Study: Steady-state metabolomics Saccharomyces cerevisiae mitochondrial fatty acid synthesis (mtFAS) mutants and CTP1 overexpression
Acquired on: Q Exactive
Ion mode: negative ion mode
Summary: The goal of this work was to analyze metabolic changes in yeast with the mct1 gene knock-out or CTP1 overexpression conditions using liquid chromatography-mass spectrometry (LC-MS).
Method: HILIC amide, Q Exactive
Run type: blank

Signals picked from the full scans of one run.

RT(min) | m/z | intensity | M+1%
10.57 | 82.030 | 8.2e5 | -
10.57 | 160.052 | 8.1e5 | -
10.57 | 162.068 | 8.1e5 | -
10.57 | 121.041 | 7.7e5 | -
10.57 | 82.041 | 7.3e5 | -
10.57 | 134.073 | 7.2e5 | -
10.57 | 189.078 | 7.0e5 | -
10.57 | 191.058 | 6.7e5 | -
10.57 | 149.047 | 6.6e5 | -
10.57 | 142.041 | 6.1e5 | -
10.57 | 177.078 | 6.0e5 | -
10.58 | 100.934 | 3.4e6 | -
10.58 | 111.000 | 2.4e6 | 3
10.58 | 182.989 | 1.5e6 | -
10.58 | 174.983 | 1.3e6 | 8
10.58 | 116.921 | 8.6e5 | -
10.60 | 147.068 | 3.4e6 | -
10.60 | 148.052 | 3.2e6 | -
10.60 | 92.026 | 3.0e6 | -
10.60 | 163.063 | 2.7e6 | -
10.60 | 136.052 | 2.6e6 | -
10.60 | 150.068 | 2.3e6 | -
10.60 | 124.052 | 1.9e6 | -
10.60 | 123.057 | 1.7e6 | -
10.60 | 96.057 | 1.7e6 | -
10.60 | 146.036 | 1.7e6 | -
10.60 | 107.025 | 1.7e6 | -
10.60 | 187.063 | 1.6e6 | -
10.60 | 189.078 | 1.6e6 | -
10.60 | 191.058 | 1.6e6 | -
10.60 | 161.084 | 1.6e6 | -
10.60 | 200.094 | 1.3e6 | -
10.60 | 82.030 | 1.3e6 | -
10.60 | 134.073 | 1.3e6 | -
10.60 | 121.041 | 1.2e6 | -
10.60 | 196.972 | 1.2e6 | -
10.60 | 107.038 | 1.2e6 | -
10.60 | 177.078 | 1.1e6 | -
10.60 | 82.041 | 9.9e5 | -
10.60 | 174.067 | 9.9e5 | -
